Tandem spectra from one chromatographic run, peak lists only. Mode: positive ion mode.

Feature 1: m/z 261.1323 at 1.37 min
107.996[86], 179.047[104], 198.890[80], 213.925[59], 218.004[89], 236.992[50], 243.122[80], 245.906[83], 261.131[1000]

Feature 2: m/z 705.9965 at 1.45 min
229.907[92], 528.732[108], 602.027[168], 622.025[95], 644.002[1000], 645.025[127], 650.461[89], 659.975[85], 677.934[85], 705.987[588]

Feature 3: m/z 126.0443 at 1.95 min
79.059[52], 84.080[45], 84.960[1000], 102.972[87], 104.030[67], 109.021[78], 116.973[115], 119.002[71], 120.981[54], 126.046[171]

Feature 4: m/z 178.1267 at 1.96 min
81.069[31], 84.960[59], 91.056[53], 119.051[133], 120.053[43], 132.008[40], 149.011[31], 151.016[37], 154.825[44], 178.123[1000]

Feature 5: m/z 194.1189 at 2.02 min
83.083[84], 86.113[87], 89.061[1000], 107.068[102], 133.088[634], 135.045[280], 151.097[104], 175.088[79], 182.942[84], 194.119[619]

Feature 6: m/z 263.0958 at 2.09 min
149.081[85], 196.076[118], 202.934[76], 213.977[70], 220.873[106], 231.071[67], 233.075[91], 242.884[67], 243.051[85], 263.098[1000]

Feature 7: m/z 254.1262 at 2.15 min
95.061[457], 99.062[66], 117.048[565], 134.149[49], 141.025[56], 159.070[1000], 160.075[133], 211.105[165], 239.146[53], 254.126[54]

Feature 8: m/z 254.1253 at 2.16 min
95.060[681], 96.062[51], 99.067[101], 117.048[521], 118.051[38], 159.070[1000], 160.073[91], 161.066[70], 211.103[146], 254.125[86]

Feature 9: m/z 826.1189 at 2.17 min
159.093[64], 188.071[257], 205.098[211], 206.094[62], 227.097[61], 540.006[108], 541.011[52], 622.029[1000], 623.030[155], 624.037[50]

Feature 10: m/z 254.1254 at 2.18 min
95.060[421], 96.065[27], 117.048[435], 118.050[52], 159.071[1000], 160.071[103], 161.066[62], 172.094[33], 211.108[56], 254.127[110]

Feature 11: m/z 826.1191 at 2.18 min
188.074[154], 189.073[118], 205.097[301], 209.038[62], 286.922[62], 298.009[70], 621.962[98], 622.031[1000], 623.045[85], 624.037[105]

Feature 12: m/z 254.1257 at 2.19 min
95.060[433], 96.059[37], 99.066[40], 117.048[507], 118.051[80], 149.132[36], 159.070[1000], 211.102[111], 239.146[32], 254.123[126]

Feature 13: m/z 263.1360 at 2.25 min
86.096[21], 132.104[20], 261.132[1000], 263.135[352]

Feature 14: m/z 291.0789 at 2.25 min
88.039[71], 162.999[101], 205.012[87], 220.045[73], 227.203[89], 231.084[172], 241.013[82], 242.131[92], 289.090[1000], 291.078[998]

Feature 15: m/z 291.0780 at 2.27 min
133.018[85], 145.021[51], 189.133[52], 204.008[92], 205.019[65], 231.088[159], 247.087[55], 249.041[158], 289.089[1000], 291.078[879]

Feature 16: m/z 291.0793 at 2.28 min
133.023[43], 145.017[46], 177.042[48], 221.070[31], 231.086[61], 232.086[44], 274.164[30], 289.051[38], 289.090[1000], 291.083[529]

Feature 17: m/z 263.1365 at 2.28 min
86.095[30], 133.061[31], 145.075[24], 149.040[20], 261.082[43], 261.132[1000], 263.136[420]

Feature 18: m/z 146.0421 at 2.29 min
82.017[114], 104.047[78], 115.004[99], 121.024[81], 126.025[87], 126.044[367], 132.044[196], 133.014[211], 133.084[78], 146.042[1000]

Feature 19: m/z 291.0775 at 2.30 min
107.067[44], 117.936[49], 160.088[48], 166.121[41], 177.038[44], 227.080[44], 231.091[68], 237.182[42], 289.092[1000], 291.081[264]

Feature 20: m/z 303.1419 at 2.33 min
85.081[139], 123.045[143], 135.962[204], 137.059[178], 143.889[117], 163.077[126], 201.031[139], 225.064[148], 252.963[222], 303.141[1000]

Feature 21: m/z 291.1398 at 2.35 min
95.087[101], 114.056[113], 145.102[92], 149.078[98], 160.990[89], 252.090[110], 260.109[122], 272.190[95], 283.135[122], 291.143[1000]

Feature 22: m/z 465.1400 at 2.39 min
195.061[62], 203.966[54], 261.106[53], 283.179[74], 284.142[50], 305.154[93], 383.279[56], 415.112[53], 447.160[48], 465.137[1000]

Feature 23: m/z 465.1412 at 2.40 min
89.060[37], 119.025[35], 133.096[46], 227.201[42], 239.091[36], 283.098[51], 284.176[51], 288.107[48], 439.995[40], 465.140[1000]

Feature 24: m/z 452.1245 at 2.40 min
147.112[208], 151.041[227], 166.962[221], 205.098[188], 222.089[195], 290.194[188], 331.171[416], 371.160[312], 428.194[234], 452.123[1000]

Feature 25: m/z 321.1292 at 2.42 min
261.132[95], 319.137[1000], 321.133[311]

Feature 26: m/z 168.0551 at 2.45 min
84.961[37], 104.032[17], 117.040[41], 126.045[102], 139.053[195], 146.041[47], 148.057[148], 155.046[37], 163.028[21], 168.056[1000]

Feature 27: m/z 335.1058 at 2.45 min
251.085[21], 275.111[95], 276.110[21], 277.098[33], 333.116[1000], 335.108[240]

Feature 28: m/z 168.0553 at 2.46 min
84.962[62], 100.990[30], 102.971[26], 113.033[34], 126.042[122], 133.033[28], 139.052[196], 143.995[34], 155.047[74], 168.055[1000]

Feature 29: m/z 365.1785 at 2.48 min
142.085[58], 205.057[60], 207.992[74], 266.959[72], 304.156[87], 321.123[335], 324.018[62], 347.167[326], 363.164[744], 365.178[1000]

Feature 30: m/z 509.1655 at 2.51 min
133.087[68], 143.085[70], 177.106[85], 239.087[92], 267.134[70], 328.218[77], 330.165[68], 410.731[77], 457.241[77], 509.167[1000]

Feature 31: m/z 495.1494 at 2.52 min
142.939[32], 257.102[31], 375.197[32], 376.208[45], 393.209[33], 401.045[33], 437.143[36], 439.165[32], 493.234[117], 495.149[1000]

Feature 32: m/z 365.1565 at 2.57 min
305.158[112], 306.160[21], 363.163[1000], 365.160[178]

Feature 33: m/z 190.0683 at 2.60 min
113.036[39], 117.041[86], 126.045[71], 127.963[29], 139.053[147], 148.060[43], 149.193[32], 161.066[364], 163.030[91], 190.068[1000]

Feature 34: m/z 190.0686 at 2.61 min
86.973[47], 126.045[64], 132.102[51], 137.993[48], 139.050[101], 147.057[43], 148.057[205], 160.056[48], 161.068[160], 190.069[1000]

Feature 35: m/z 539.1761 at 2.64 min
186.939[44], 216.068[49], 302.143[38], 403.892[38], 416.472[38], 419.228[112], 420.227[44], 523.250[60], 537.240[40], 539.174[1000]

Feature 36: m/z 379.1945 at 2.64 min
115.075[48], 155.112[45], 291.032[45], 291.097[45], 291.139[45], 305.180[50], 319.141[164], 343.131[48], 377.142[1000], 379.195[863]

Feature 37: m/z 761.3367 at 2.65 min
125.064[48], 437.236[119], 467.706[49], 599.291[105], 663.193[62], 667.439[59], 721.967[54], 750.021[68], 754.987[68], 761.342[1000]

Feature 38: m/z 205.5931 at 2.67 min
126.044[101], 139.053[376], 143.003[104], 145.019[259], 161.064[797], 163.028[350], 174.077[92], 181.040[85], 183.078[1000], 189.045[295]

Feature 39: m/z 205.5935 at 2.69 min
118.065[93], 139.052[213], 145.016[297], 148.058[71], 161.066[709], 163.030[236], 174.073[60], 181.038[60], 183.079[1000], 189.042[99]

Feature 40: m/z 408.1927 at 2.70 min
349.183[558], 350.188[102], 408.192[1000]

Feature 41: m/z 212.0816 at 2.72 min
126.045[72], 130.048[50], 139.053[168], 152.061[49], 161.065[182], 163.025[51], 183.077[524], 207.055[57], 208.048[50], 212.081[1000]

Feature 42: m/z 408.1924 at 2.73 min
349.184[562], 350.192[64], 408.194[1000]

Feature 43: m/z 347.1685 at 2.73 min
163.021[17], 176.093[20], 180.126[18], 247.989[16], 269.780[18], 280.118[20], 326.097[21], 345.171[18], 345.665[25], 347.168[1000]

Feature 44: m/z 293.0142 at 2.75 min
101.020[53], 174.056[58], 175.102[60], 180.140[47], 193.144[56], 197.053[64], 243.149[60], 264.029[64], 279.916[53], 293.014[1000]

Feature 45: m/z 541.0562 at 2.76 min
92.049[24], 108.044[29], 116.030[23], 156.012[564], 157.015[37], 271.033[1000], 272.034[113], 273.027[69]

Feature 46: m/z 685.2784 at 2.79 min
89.060[207], 133.085[253], 156.012[93], 177.111[127], 221.140[41], 271.030[96], 371.226[50], 415.252[1000], 416.257[108], 469.176[61]

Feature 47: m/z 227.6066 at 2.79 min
139.052[288], 145.018[167], 161.066[607], 163.027[207], 174.074[104], 183.078[567], 189.042[148], 205.092[1000], 206.093[107], 207.055[261]

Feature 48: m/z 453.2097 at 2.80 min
393.210[133], 394.213[23], 451.215[1000], 453.212[143]

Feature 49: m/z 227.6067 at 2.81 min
126.043[101], 139.054[174], 145.017[275], 148.059[169], 161.065[653], 163.027[269], 183.078[720], 189.043[335], 205.092[1000], 207.055[469]

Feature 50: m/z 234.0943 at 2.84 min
117.037[64], 139.052[228], 146.042[134], 159.055[88], 173.071[74], 183.079[321], 194.117[64], 205.092[160], 207.056[134], 234.095[1000]

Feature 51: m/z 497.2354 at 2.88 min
268.097[6], 271.135[8], 276.082[6], 321.128[8], 411.004[5], 432.027[5], 492.990[6], 495.239[49], 495.424[7], 497.235[1000]

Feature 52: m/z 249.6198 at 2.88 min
145.018[132], 161.065[642], 163.027[146], 174.074[111], 183.078[333], 189.046[305], 205.092[281], 207.056[369], 227.105[1000], 233.071[259]

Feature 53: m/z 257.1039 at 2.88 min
138.032[326], 146.042[122], 147.039[416], 160.044[216], 160.989[124], 182.061[295], 204.073[224], 205.013[274], 249.041[134], 257.103[1000]

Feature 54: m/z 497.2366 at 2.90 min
437.239[117], 438.238[32], 495.242[909], 497.237[1000]

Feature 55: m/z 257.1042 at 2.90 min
138.032[312], 147.039[456], 160.046[295], 161.065[239], 179.002[265], 182.058[527], 204.076[366], 205.018[277], 249.042[300], 257.103[1000]

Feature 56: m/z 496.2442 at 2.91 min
437.236[503], 438.240[130], 496.245[1000]

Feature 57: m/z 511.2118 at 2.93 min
393.209[93], 451.215[136], 452.217[32], 509.220[1000], 511.212[417]

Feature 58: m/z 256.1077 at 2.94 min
134.093[77], 139.043[75], 161.066[125], 183.080[134], 190.086[101], 205.090[254], 207.043[72], 239.147[129], 251.088[94], 256.109[1000]

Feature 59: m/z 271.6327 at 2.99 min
145.017[204], 163.027[251], 183.079[157], 189.046[314], 196.087[211], 207.054[315], 227.104[407], 233.070[307], 249.118[1000], 251.078[225]

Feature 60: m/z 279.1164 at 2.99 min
116.961[110], 120.082[102], 147.039[212], 160.048[396], 182.061[378], 204.073[209], 205.020[225], 231.032[106], 257.105[136], 279.117[1000]

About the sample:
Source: Homo sapiens
Mass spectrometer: maXis
Preparation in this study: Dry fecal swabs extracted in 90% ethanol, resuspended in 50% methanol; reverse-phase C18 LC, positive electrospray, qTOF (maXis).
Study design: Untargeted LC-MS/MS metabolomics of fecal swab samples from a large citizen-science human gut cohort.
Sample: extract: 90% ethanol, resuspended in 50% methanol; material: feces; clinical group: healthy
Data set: AmericanGut3K dataset
Tags: Fecal
